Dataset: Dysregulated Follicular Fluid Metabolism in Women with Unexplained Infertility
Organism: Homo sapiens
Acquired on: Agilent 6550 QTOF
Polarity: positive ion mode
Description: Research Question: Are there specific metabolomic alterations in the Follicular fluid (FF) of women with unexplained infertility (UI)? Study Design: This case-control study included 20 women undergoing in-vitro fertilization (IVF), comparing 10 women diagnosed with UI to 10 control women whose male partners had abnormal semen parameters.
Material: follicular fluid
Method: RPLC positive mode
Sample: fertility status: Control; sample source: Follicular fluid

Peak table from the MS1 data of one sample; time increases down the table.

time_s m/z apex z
275 231.072 3.9e3 -
275 129.090 3.1e3 -
275 377.040 3.1e3 -
275 323.142 2.6e3 -
275 337.157 2.0e3 -
275 301.097 2.0e3 -
275 351.281 1.9e3 -
275 317.126 1.8e3 -
275 222.111 1.7e3 -
275 346.150 1.5e3 -
280 223.150 1.4e4 -
280 116.104 1.2e4 -
280 404.259 1.2e4 1
280 244.115 7.5e3 -
280 285.118 4.3e3 -
280 360.233 4.2e3 -
280 212.161 4.1e3 -
280 287.115 3.2e3 -
280 130.120 2.9e3 -
280 171.112 2.8e3 -
280 254.092 2.7e3 -
280 286.954 2.5e3 -
280 268.208 2.4e3 -
280 266.097 2.0e3 -
280 230.076 2.0e3 -
280 284.957 2.0e3 -
280 362.212 2.0e3 -
280 222.147 1.8e3 -
280 276.213 1.8e3 -
280 387.191 1.6e3 -
280 116.994 1.5e3 -
280 265.101 1.5e3 -
283 295.148 1.1e4 -
283 137.130 1.0e4 -
283 175.093 4.7e3 -
283 263.157 3.3e3 -
283 268.114 3.2e3 -
283 350.213 2.2e3 -
287 224.081 1.6e4 1
287 207.054 1.3e4 -
287 125.014 1.2e4 -
287 363.211 1.0e4 1
287 189.099 8.7e3 -
287 243.117 8.2e3 -
287 318.222 7.6e3 -
287 334.217 7.2e3 -
287 206.172 5.8e3 -
287 154.084 5.5e3 -
287 217.132 5.4e3 -
287 282.186 4.5e3 -
287 120.055 3.8e3 -
287 184.131 3.7e3 -
287 106.084 3.5e3 -
287 209.051 3.3e3 -
287 353.189 2.8e3 -
287 299.108 2.7e3 -
287 370.137 2.5e3 -
287 184.097 2.1e3 -
287 148.073 2.0e3 -
287 209.075 1.8e3 -
291 108.079 1.7e4 -
291 363.158 1.3e4 -
291 302.111 1.1e4 1
291 211.130 8.7e3 -
291 298.218 8.3e3 -
291 297.163 5.3e3 -
291 164.105 5.2e3 -
291 115.073 5.0e3 -
291 336.233 4.9e3 -
291 270.186 4.5e3 -
291 320.238 4.3e3 -
291 279.036 4.3e3 -
291 187.108 3.9e3 -
291 266.136 3.6e3 -
291 192.100 3.2e3 -
291 274.083 3.1e3 -
291 278.144 3.0e3 -
291 290.227 2.9e3 -
291 131.048 2.7e3 -
291 288.099 2.7e3 -
291 229.071 2.1e3 -
291 226.145 2.1e3 -
291 335.167 2.0e3 -
291 157.069 1.9e3 -
294 172.167 1.4e4 -
294 348.233 1.3e4 1
294 273.092 1.2e4 -
294 135.114 7.9e3 -
294 322.096 7.5e3 -
294 320.202 6.0e3 -
294 210.134 4.9e3 -
294 311.179 4.3e3 -
294 325.158 3.7e3 -
294 124.117 3.3e3 -
294 293.132 3.2e3 -
294 408.254 3.1e3 -
294 123.043 3.0e3 -
294 258.131 2.5e3 -
294 200.126 2.3e3 -
294 362.248 2.2e3 -
294 378.242 1.9e3 -
294 165.067 1.6e3 -
298 112.046 1.2e4 -
298 389.173 1.0e4 -
298 244.151 9.6e3 -
298 392.259 7.9e3 -
298 333.200 7.1e3 -
298 268.152 7.0e3 -
298 225.144 6.7e3 -
298 101.058 4.8e3 -
298 265.138 4.5e3 -
298 359.215 4.4e3 -
298 487.086 4.2e3 -
298 367.192 4.1e3 -
298 257.169 3.1e3 -
298 327.176 3.0e3 -
298 296.201 2.2e3 -
298 298.165 2.0e3 -
298 330.187 1.9e3 -
301 390.244 1.5e4 1
301 142.120 1.4e4 -
301 332.202 1.4e4 -
301 133.084 8.9e3 -
301 271.149 8.9e3 -
301 244.223 8.6e3 -
301 310.122 8.4e3 -
301 216.156 8.2e3 -
301 182.115 7.3e3 -
301 284.146 6.6e3 -
301 374.248 6.2e3 -
301 156.136 5.8e3 -
301 237.165 5.6e3 -
301 130.977 5.5e3 -
301 267.117 5.1e3 -
301 251.146 5.0e3 -
301 288.142 4.9e3 -
301 131.068 4.2e3 -
301 365.189 4.1e3 -
301 166.087 3.4e3 -
301 360.225 3.3e3 -
301 321.126 3.3e3 -
301 153.052 3.0e3 -
301 213.108 2.9e3 -
301 331.165 2.8e3 -
301 150.090 2.6e3 -
301 374.215 1.8e3 -
304 167.140 9.4e3 -
304 287.107 9.3e3 -
304 178.083 8.7e3 -
304 121.027 8.3e3 -
304 199.154 6.8e3 -
304 279.154 4.3e3 -
304 145.064 4.2e3 -
304 397.301 4.2e3 -
304 393.216 3.1e3 -
304 161.060 3.0e3 -
304 231.098 2.3e3 -
304 309.132 2.1e3 -
304 381.183 2.1e3 -
307 183.133 1.4e4 -
307 141.089 1.3e4 -
307 146.115 8.5e3 -
307 490.259 6.5e3 -
307 248.209 5.0e3 -
307 380.273 4.7e3 -
307 220.142 4.4e3 -
307 206.064 3.8e3 -
307 103.074 3.6e3 -
307 377.174 3.0e3 -
307 370.143 2.7e3 -
307 372.229 2.0e3 -
310 312.234 8.6e3 -
310 304.085 7.3e3 -
310 136.073 6.9e3 -
310 144.136 5.4e3 -
310 168.101 5.4e3 -
310 174.065 3.9e3 -
310 198.055 3.8e3 -
310 272.147 3.2e3 -
310 383.199 2.3e3 -
314 106.064 1.5e4 -
314 108.043 1.4e4 -
314 287.143 1.4e4 -
314 277.139 1.4e4 -
314 805.125 1.4e4 -
314 154.047 1.2e4 -
314 281.159 1.1e4 -
314 123.065 1.1e4 -
314 271.182 1.0e4 -
314 185.063 1.0e4 -
314 155.104 1.0e4 -
314 109.050 6.8e3 -
314 326.211 6.8e3 -
314 358.217 5.8e3 -
314 194.079 5.3e3 -
314 251.180 4.1e3 -
314 361.187 4.0e3 -
317 186.110 1.6e4 -
317 185.049 1.5e4 -
317 182.024 1.4e4 -
317 402.231 1.1e4 -
317 407.184 8.3e3 -
317 110.004 6.5e3 -
317 149.069 6.2e3 -
317 168.009 5.9e3 -
317 219.098 4.8e3 -
317 208.092 4.4e3 -
317 167.001 4.4e3 -
317 301.122 3.7e3 -
317 406.274 2.6e3 -
317 124.038 2.3e3 -
320 226.177 1.3e4 -
320 342.243 1.1e4 -
320 317.117 8.6e3 -
320 140.066 5.2e3 -
320 226.142 4.9e3 -
320 357.202 4.6e3 -
320 299.181 3.6e3 -
320 257.173 3.4e3 -
320 270.058 2.7e3 -
320 371.200 2.3e3 -
320 135.051 2.2e3 -
320 340.195 2.1e3 -
323 281.191 1.6e4 -
323 214.050 1.0e4 -
323 428.243 7.9e3 -
323 212.125 7.3e3 -
323 375.211 6.8e3 -
323 232.062 6.7e3 -
323 373.196 5.4e3 -
323 391.194 4.6e3 -
323 339.191 4.2e3 -
323 233.113 4.0e3 -
323 245.111 3.8e3 -
323 326.249 3.6e3 -
323 208.166 3.5e3 -
323 313.198 3.2e3 -
323 185.093 3.1e3 -
323 331.223 3.0e3 -
323 211.072 2.2e3 -
325 216.120 1.5e4 -
325 433.199 1.3e4 -
325 295.177 6.9e3 -
325 128.045 6.8e3 -
325 258.203 6.1e3 -
325 239.159 6.0e3 -
325 137.058 5.5e3 -
325 198.182 5.5e3 -
325 183.097 5.4e3 -
325 122.099 5.4e3 -
325 245.146 4.3e3 -
325 263.064 4.1e3 -
325 411.220 4.0e3 -
325 456.275 3.9e3 -
325 189.088 3.8e3 -
325 363.171 3.8e3 -
325 340.228 3.6e3 -
325 263.123 3.4e3 -
325 249.145 3.3e3 -
325 307.151 2.9e3 -
325 355.193 2.2e3 -
325 266.170 2.1e3 -
329 179.104 1.7e4 -
329 139.110 1.5e4 -
329 183.077 1.4e4 1
329 151.109 1.4e4 -
329 331.132 1.1e4 -
329 203.049 9.8e3 -
329 230.070 8.4e3 -
329 205.119 6.6e3 -
329 265.176 4.6e3 -
329 293.169 4.1e3 -
329 174.182 4.0e3 -
329 186.062 2.8e3 -
332 533.300 1.3e4 1
332 309.127 9.3e3 -
332 356.258 8.4e3 -
332 168.136 7.9e3 -
332 149.057 6.5e3 -
332 255.119 6.4e3 -
332 177.125 6.4e3 -
332 231.167 5.1e3 -
332 457.321 2.4e3 -
332 169.156 2.0e3 -
336 342.209 1.7e4 1
336 165.008 1.5e4 -
336 152.024 1.3e4 -
336 163.030 1.2e4 -
336 165.044 1.1e4 -
336 189.043 8.9e3 -
336 306.188 7.7e3 -
336 278.208 6.7e3 -
336 167.004 5.1e3 -
336 505.305 4.2e3 -
336 173.093 4.1e3 -
336 116.060 3.8e3 -
336 352.052 3.5e3 -
336 315.173 3.4e3 -
336 113.962 3.0e3 -
336 182.152 2.8e3 -
336 143.083 2.7e3 -
336 427.226 2.6e3 -
336 541.341 2.4e3 -
338 300.177 1.4e4 -
338 474.228 9.0e3 -
338 345.149 6.4e3 -
338 288.249 4.9e3 -
338 431.201 3.2e3 -
338 285.167 3.1e3 -
338 254.173 3.0e3 -
338 186.146 2.8e3 -
338 324.176 2.6e3 -
341 250.170 1.6e4 2
341 499.331 1.4e4 1
341 120.055 1.1e4 -
341 178.120 9.9e3 -
341 228.192 8.1e3 -
341 507.245 5.6e3 -
341 267.153 4.4e3 -
341 147.077 4.1e3 -
341 338.150 3.5e3 -
341 102.045 3.0e3 -
341 198.147 2.9e3 -
341 471.127 2.7e3 -
344 309.222 1.5e4 -
344 621.343 9.4e3 1
344 790.370 5.4e3 1
344 370.274 4.4e3 -
344 115.073 3.8e3 -
344 795.326 3.6e3 -
344 131.116 2.1e3 -
347 172.167 1.7e4 -
347 501.347 1.7e4 1
347 369.165 1.7e4 1
347 477.225 1.6e4 1
347 285.200 1.5e4 -
347 103.053 1.5e4 -
347 290.228 1.4e4 -
347 356.230 1.3e4 -
347 472.269 1.2e4 1
347 345.184 1.0e4 -
347 274.197 1.0e4 -
347 323.171 1.0e4 -
347 466.216 9.4e3 1
347 144.078 8.9e3 -
347 184.167 8.2e3 -
347 237.108 6.2e3 -
347 500.300 5.5e3 -
347 377.175 5.4e3 -
347 193.155 5.1e3 -
347 413.172 5.0e3 -
347 298.200 4.4e3 -
347 455.243 4.3e3 -
347 263.087 3.5e3 -
347 180.136 3.1e3 -
347 444.235 2.8e3 -
351 458.229 9.1e3 1
351 153.125 8.6e3 -
351 345.233 7.7e3 -
351 193.134 7.4e3 -
351 572.387 6.4e3 -
351 297.199 6.2e3 -
351 147.062 5.7e3 -
351 192.136 4.6e3 -
351 202.104 4.6e3 -
351 136.081 3.8e3 -
351 189.124 3.0e3 -
351 104.059 2.8e3 -
351 261.141 2.6e3 -
351 390.277 2.6e3 -
351 165.161 2.3e3 -
353 244.223 1.5e4 -
353 375.194 1.3e4 -
353 239.159 1.0e4 -
353 283.147 1.0e4 -
353 370.239 8.5e3 -
353 339.232 7.3e3 -
353 207.097 5.4e3 -
353 253.140 5.3e3 -
353 207.134 5.0e3 -
353 402.224 4.0e3 -
353 136.061 3.9e3 -
353 457.234 2.7e3 -
353 414.087 2.5e3 -
356 209.114 1.7e4 1
356 386.236 1.4e4 -
356 320.218 1.3e4 -
356 241.140 1.2e4 -
356 391.189 1.2e4 -
356 163.072 1.1e4 -
356 301.160 8.7e3 -
356 186.182 8.4e3 -
356 180.100 7.7e3 -
356 165.125 6.7e3 -
356 191.103 5.8e3 -
356 159.087 5.7e3 -
356 318.187 5.4e3 -
356 330.188 4.9e3 -
356 270.141 3.8e3 -
356 376.264 3.0e3 -
